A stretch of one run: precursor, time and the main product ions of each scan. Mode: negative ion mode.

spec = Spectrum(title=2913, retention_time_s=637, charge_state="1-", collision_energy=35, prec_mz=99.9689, m_z=[58.0286, 60.9383], RelativeIntensity=[100.00, 29.30])

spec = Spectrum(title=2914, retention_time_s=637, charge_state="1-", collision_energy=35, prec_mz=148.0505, m_z=[65.0133, 70.0060, 74.9925, 92.0494, 106.0398, 127.1125, 132.8237, 136.1684, 146.0968, 148.0507], RelativeIntensity=[19.25, 17.04, 22.41, 31.84, 47.02, 19.46, 18.57, 17.69, 28.88, 100.00])

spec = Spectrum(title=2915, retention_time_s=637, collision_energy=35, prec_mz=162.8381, m_z=[121.0509, 136.0504, 162.8382], RelativeIntensity=[1.87, 0.53, 100.00])

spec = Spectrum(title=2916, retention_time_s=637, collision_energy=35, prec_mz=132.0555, m_z=[67.0289, 91.0289, 105.0445, 132.0558], RelativeIntensity=[56.31, 100.00, 29.96, 66.14])

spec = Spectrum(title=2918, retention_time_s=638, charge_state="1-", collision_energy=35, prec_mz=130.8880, m_z=[130.8882], RelativeIntensity=[100.00])

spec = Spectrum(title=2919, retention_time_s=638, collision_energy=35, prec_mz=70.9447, m_z=[50.8609, 55.4774, 61.2751, 64.4054, 64.5049, 70.9448], RelativeIntensity=[7.09, 6.76, 6.36, 6.96, 6.45, 100.00])

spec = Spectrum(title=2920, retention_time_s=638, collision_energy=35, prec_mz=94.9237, m_z=[76.9688, 94.9239], RelativeIntensity=[100.00, 7.50])

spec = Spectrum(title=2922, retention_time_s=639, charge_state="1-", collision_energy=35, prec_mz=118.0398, m_z=[52.0448, 63.9134, 64.0181, 65.0133, 73.0283, 74.0317, 77.0133, 91.0289, 118.0399], RelativeIntensity=[16.17, 18.09, 40.94, 37.48, 14.28, 23.73, 32.13, 27.64, 100.00])

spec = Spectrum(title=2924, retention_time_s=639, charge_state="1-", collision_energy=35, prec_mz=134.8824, m_z=[75.0075, 99.9245, 134.8825], RelativeIntensity=[2.64, 0.73, 100.00])

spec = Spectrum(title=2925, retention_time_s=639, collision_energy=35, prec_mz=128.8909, m_z=[128.8910], RelativeIntensity=[100.00])

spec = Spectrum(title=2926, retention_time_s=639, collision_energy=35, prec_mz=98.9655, m_z=[51.2568, 51.7078, 54.6820, 67.6405, 70.5598, 73.5084, 73.5307, 73.5596, 77.4315, 83.2244], RelativeIntensity=[88.57, 82.57, 87.74, 89.31, 79.59, 100.00, 85.79, 86.47, 90.82, 89.11])

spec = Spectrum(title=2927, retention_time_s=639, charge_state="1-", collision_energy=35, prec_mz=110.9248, m_z=[110.9248, 111.0184], RelativeIntensity=[100.00, 0.67])

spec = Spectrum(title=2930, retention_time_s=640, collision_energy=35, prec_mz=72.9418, m_z=[53.7770, 56.8050, 57.1093, 59.3709, 64.4793, 67.0990, 72.9419], RelativeIntensity=[4.51, 4.78, 6.70, 5.39, 5.39, 7.24, 100.00])

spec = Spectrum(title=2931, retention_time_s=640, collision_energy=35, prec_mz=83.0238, m_z=[66.9580, 68.0003, 83.0238], RelativeIntensity=[0.84, 0.71, 100.00])

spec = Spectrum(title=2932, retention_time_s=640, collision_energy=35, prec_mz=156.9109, m_z=[61.9871, 93.0527, 113.0196, 130.0399, 156.9110], RelativeIntensity=[100.00, 5.50, 5.91, 3.83, 37.16])

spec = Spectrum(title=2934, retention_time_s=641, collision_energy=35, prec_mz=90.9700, m_z=[50.0024, 58.9116, 60.9260, 64.0180, 65.0133, 74.9896, 75.9610, 82.9350, 84.0588, 90.9701], RelativeIntensity=[13.01, 1.02, 1.03, 2.28, 2.27, 11.96, 1.82, 1.01, 0.93, 100.00])

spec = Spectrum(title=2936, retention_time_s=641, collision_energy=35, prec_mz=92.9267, m_z=[65.0133, 65.9974, 73.0102, 74.9896, 76.0713, 92.9268], RelativeIntensity=[10.08, 4.72, 3.34, 2.43, 2.13, 100.00])

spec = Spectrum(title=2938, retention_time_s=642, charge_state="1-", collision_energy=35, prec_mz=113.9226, m_z=[72.0078, 87.0972, 94.0359, 113.9227], RelativeIntensity=[2.92, 1.51, 1.91, 100.00])

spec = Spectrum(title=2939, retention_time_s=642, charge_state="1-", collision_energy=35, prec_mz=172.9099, m_z=[65.0132, 78.9176, 81.0446, 91.0288, 106.0399, 111.0802, 112.9219, 114.9191, 119.0238, 129.0909, 132.0557, 136.8618, 138.8593, 146.0349, 146.0715, 154.9465, 170.9128, 172.9101], RelativeIntensity=[2.52, 19.43, 1.92, 3.19, 1.73, 10.30, 11.66, 13.92, 2.57, 2.76, 6.99, 8.65, 4.51, 3.60, 1.68, 10.05, 2.21, 100.00])

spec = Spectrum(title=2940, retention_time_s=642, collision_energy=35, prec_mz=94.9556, m_z=[76.9688, 94.9558], RelativeIntensity=[100.00, 2.17])

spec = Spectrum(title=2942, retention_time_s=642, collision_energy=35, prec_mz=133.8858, m_z=[65.0133, 65.9973, 106.0400, 107.0237, 133.8860], RelativeIntensity=[1.84, 0.53, 0.62, 0.95, 100.00])

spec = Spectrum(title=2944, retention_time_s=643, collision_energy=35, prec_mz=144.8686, m_z=[64.0178, 72.8935, 75.9027, 75.9050, 77.0133, 83.0489, 101.0597, 101.0746, 104.1433, 118.0400, 144.8687], RelativeIntensity=[0.67, 0.71, 0.65, 0.72, 0.91, 2.07, 4.44, 0.69, 0.78, 7.01, 100.00])

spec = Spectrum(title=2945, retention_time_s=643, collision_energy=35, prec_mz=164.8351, m_z=[61.9872, 75.0074, 82.0398, 120.0838, 121.0283, 147.0664, 149.0086, 164.8354], RelativeIntensity=[1.68, 1.88, 3.02, 0.98, 8.02, 1.17, 2.00, 100.00])

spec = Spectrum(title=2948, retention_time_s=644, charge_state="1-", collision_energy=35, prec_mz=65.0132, m_z=[61.0287, 65.0133], RelativeIntensity=[0.57, 100.00])

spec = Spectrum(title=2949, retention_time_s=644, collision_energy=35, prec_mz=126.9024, m_z=[54.5208, 55.1898, 61.5167, 66.8387, 72.6884, 74.0111, 79.4186, 79.4797, 91.3217, 99.4362, 105.3832, 114.4931, 118.3646, 126.9025], RelativeIntensity=[1.94, 2.18, 1.88, 2.87, 2.52, 2.40, 2.25, 2.05, 2.28, 2.16, 2.88, 2.96, 2.72, 100.00])

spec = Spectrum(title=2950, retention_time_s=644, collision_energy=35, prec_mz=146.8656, m_z=[95.1034, 105.0446, 106.0399, 119.0240, 120.0559, 146.8658], RelativeIntensity=[0.77, 1.09, 1.20, 0.79, 0.60, 100.00])

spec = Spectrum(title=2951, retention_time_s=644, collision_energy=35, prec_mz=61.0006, m_z=[60.9919], RelativeIntensity=[100.00])

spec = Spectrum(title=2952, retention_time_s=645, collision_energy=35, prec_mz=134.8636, m_z=[75.0075, 99.9245, 134.8643], RelativeIntensity=[4.33, 1.10, 100.00])

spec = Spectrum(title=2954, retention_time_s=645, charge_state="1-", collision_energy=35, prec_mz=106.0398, m_z=[59.9952, 64.0181, 65.0133, 76.9233, 106.0399], RelativeIntensity=[1.15, 10.61, 14.07, 0.76, 100.00])

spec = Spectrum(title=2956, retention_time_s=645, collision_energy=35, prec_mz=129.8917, m_z=[65.0133, 89.0132, 129.8918], RelativeIntensity=[1.19, 0.65, 100.00])

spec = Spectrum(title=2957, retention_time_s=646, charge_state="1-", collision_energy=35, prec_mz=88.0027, m_z=[57.9089, 58.1212, 79.4607, 79.4745, 80.1849, 88.0028], RelativeIntensity=[21.04, 24.42, 29.47, 22.63, 23.57, 100.00])

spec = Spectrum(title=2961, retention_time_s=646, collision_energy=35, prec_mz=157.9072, m_z=[61.9871, 157.9073], RelativeIntensity=[100.00, 70.26])

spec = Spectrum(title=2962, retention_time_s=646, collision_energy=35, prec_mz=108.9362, m_z=[50.0023, 54.9469, 57.0637, 57.0654, 58.0286, 64.0180, 65.0133, 66.0004, 66.9048, 67.0289, 68.0128, 72.8752, 72.9166, 77.9335, 79.0287, 82.0286, 108.9363], RelativeIntensity=[4.37, 2.46, 2.82, 2.67, 8.28, 4.90, 5.18, 2.60, 2.53, 100.00, 12.71, 2.93, 2.31, 2.94, 5.06, 27.51, 16.15])

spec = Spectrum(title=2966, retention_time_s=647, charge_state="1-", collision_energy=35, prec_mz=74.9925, m_z=[74.9926], RelativeIntensity=[100.00])

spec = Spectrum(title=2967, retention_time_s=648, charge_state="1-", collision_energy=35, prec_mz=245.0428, m_z=[78.9578, 96.9683, 128.0340, 128.8909, 130.8881, 132.8854, 134.8824, 146.8658, 148.8626, 152.9949, 171.0056, 186.8823, 221.9068, 245.0430], RelativeIntensity=[60.35, 4.24, 1.95, 5.83, 4.54, 10.30, 2.50, 3.08, 4.26, 87.35, 36.96, 5.34, 1.92, 100.00])

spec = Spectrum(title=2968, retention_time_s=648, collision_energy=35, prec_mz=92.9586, m_z=[65.0132, 65.9973, 73.0102, 79.0456, 92.9586], RelativeIntensity=[16.18, 9.83, 9.70, 3.71, 100.00])

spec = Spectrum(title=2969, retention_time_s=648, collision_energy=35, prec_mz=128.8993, m_z=[128.8910], RelativeIntensity=[100.00])

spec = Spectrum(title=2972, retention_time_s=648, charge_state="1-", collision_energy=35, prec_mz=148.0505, m_z=[58.0780, 65.0133, 65.9973, 74.9925, 92.0495, 105.0448, 106.0397, 121.0397, 140.1245, 146.0962, 148.0506], RelativeIntensity=[9.78, 20.74, 19.30, 21.03, 17.29, 13.90, 18.69, 14.88, 11.60, 13.75, 100.00])

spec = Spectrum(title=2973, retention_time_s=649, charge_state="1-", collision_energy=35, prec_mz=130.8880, m_z=[130.8881, 131.0351], RelativeIntensity=[100.00, 1.01])

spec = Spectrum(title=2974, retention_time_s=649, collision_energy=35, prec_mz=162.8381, m_z=[82.0397, 121.0508, 162.8382], RelativeIntensity=[0.63, 2.20, 100.00])

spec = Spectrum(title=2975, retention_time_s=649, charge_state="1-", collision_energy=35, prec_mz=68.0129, m_z=[50.0024, 56.7648, 57.3490, 58.6583, 59.6953, 63.9690, 63.9911, 65.9974, 68.0129], RelativeIntensity=[34.94, 1.70, 2.20, 2.03, 2.00, 1.97, 1.98, 3.69, 100.00])

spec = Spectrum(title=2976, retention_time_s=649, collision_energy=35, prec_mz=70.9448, m_z=[50.9428, 64.4496, 68.8031, 70.9448], RelativeIntensity=[5.34, 5.67, 5.82, 100.00])

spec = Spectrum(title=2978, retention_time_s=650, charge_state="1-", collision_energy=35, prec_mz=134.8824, m_z=[75.0075, 134.8825], RelativeIntensity=[3.20, 100.00])

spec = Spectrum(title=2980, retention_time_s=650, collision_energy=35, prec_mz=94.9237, m_z=[76.9688, 94.9238], RelativeIntensity=[100.00, 6.89])

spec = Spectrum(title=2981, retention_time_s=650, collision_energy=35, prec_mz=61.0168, m_z=[60.9919], RelativeIntensity=[100.00])

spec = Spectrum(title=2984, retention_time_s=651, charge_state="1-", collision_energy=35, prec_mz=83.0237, m_z=[79.8811, 83.0238], RelativeIntensity=[0.59, 100.00])

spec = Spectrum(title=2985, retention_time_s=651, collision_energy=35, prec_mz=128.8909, m_z=[128.8910], RelativeIntensity=[100.00])

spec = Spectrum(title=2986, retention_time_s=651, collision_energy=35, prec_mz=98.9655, m_z=[50.4250, 52.6160, 54.5506, 64.5347, 64.5700, 64.5744, 65.4296, 70.3278, 73.4182, 73.4286, 73.4397, 76.6275, 76.6424, 91.1183], RelativeIntensity=[76.71, 74.12, 85.35, 89.75, 69.14, 77.59, 78.17, 83.30, 85.64, 73.39, 100.00, 83.64, 83.94, 86.72])

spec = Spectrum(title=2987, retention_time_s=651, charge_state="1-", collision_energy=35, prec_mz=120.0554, m_z=[52.9604, 61.9871, 65.0132, 72.9263, 79.0289, 85.0477, 92.0678, 106.1258, 107.1326, 120.0556], RelativeIntensity=[3.27, 19.43, 3.44, 2.96, 7.90, 2.58, 2.89, 2.38, 2.91, 100.00])

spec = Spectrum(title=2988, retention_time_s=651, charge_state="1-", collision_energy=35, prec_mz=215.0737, m_z=[65.9570, 66.9648, 93.0527, 143.9998, 144.0081, 147.0999, 149.1156, 188.8791, 189.8799, 215.0736], RelativeIntensity=[5.28, 10.43, 2.69, 2.09, 5.13, 4.09, 6.39, 100.00, 8.84, 50.68])

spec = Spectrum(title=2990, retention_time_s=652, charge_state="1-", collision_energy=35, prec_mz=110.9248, m_z=[52.0711, 73.2589, 110.9248], RelativeIntensity=[0.61, 1.02, 100.00])

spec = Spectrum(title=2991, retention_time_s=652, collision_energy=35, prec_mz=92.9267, m_z=[63.9451, 65.0133, 65.9971, 70.0204, 73.0103, 73.0907, 74.9894, 83.9828, 92.9268], RelativeIntensity=[2.09, 7.20, 2.64, 2.51, 5.74, 2.56, 2.27, 2.19, 100.00])

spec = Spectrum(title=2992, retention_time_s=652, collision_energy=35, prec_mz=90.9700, m_z=[50.0024, 59.9662, 64.0180, 65.0133, 74.9895, 75.9209, 75.9609, 90.9701], RelativeIntensity=[5.82, 1.03, 2.16, 1.06, 8.69, 0.88, 2.33, 100.00])

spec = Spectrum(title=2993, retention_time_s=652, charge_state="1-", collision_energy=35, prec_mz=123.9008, m_z=[79.9561, 82.0284, 82.0399, 92.0892, 123.9009], RelativeIntensity=[5.79, 4.78, 8.57, 4.85, 100.00])

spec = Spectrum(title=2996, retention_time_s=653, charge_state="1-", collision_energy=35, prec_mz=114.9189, m_z=[61.9125, 70.1010, 71.0126, 71.0490, 73.0395, 96.8906, 112.9219, 114.9192], RelativeIntensity=[0.79, 0.79, 1.70, 2.39, 0.85, 0.77, 0.91, 100.00])

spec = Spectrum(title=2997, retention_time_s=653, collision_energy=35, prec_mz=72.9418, m_z=[52.4875, 54.1516, 66.6783, 66.7384, 69.8408, 72.9419], RelativeIntensity=[5.84, 5.83, 6.65, 6.69, 6.17, 100.00])

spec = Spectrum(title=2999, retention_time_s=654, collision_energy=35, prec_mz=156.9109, m_z=[61.9871, 93.0527, 113.0196, 130.0399, 156.9110], RelativeIntensity=[100.00, 7.11, 8.06, 3.76, 37.77])

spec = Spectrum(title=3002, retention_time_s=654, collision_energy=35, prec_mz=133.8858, m_z=[65.0133, 65.9973, 92.0129, 107.0240, 133.8860], RelativeIntensity=[1.21, 0.69, 0.54, 0.71, 100.00])

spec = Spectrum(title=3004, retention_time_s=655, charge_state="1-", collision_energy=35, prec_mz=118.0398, m_z=[65.0133, 74.0316, 80.0466, 91.0288, 118.0399], RelativeIntensity=[50.78, 43.09, 24.55, 59.52, 100.00])

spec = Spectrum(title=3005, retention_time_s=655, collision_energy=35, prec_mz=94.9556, m_z=[76.9688, 94.9559], RelativeIntensity=[100.00, 2.87])

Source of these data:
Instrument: Q Exactive
Study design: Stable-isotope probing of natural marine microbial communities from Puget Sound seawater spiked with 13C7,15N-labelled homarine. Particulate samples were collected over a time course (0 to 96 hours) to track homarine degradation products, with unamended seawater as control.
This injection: treatment: 13C7,15N-labelled homarine; dose: 90 nM; latitude and longitude as deposited: 48.15 N, 123.01 W; material: marine particulate matter on filter; time: 0 hours; setting: Puget Sound seawater, 8 m depth, summer; method: HILIC negative mode DDA
Dataset: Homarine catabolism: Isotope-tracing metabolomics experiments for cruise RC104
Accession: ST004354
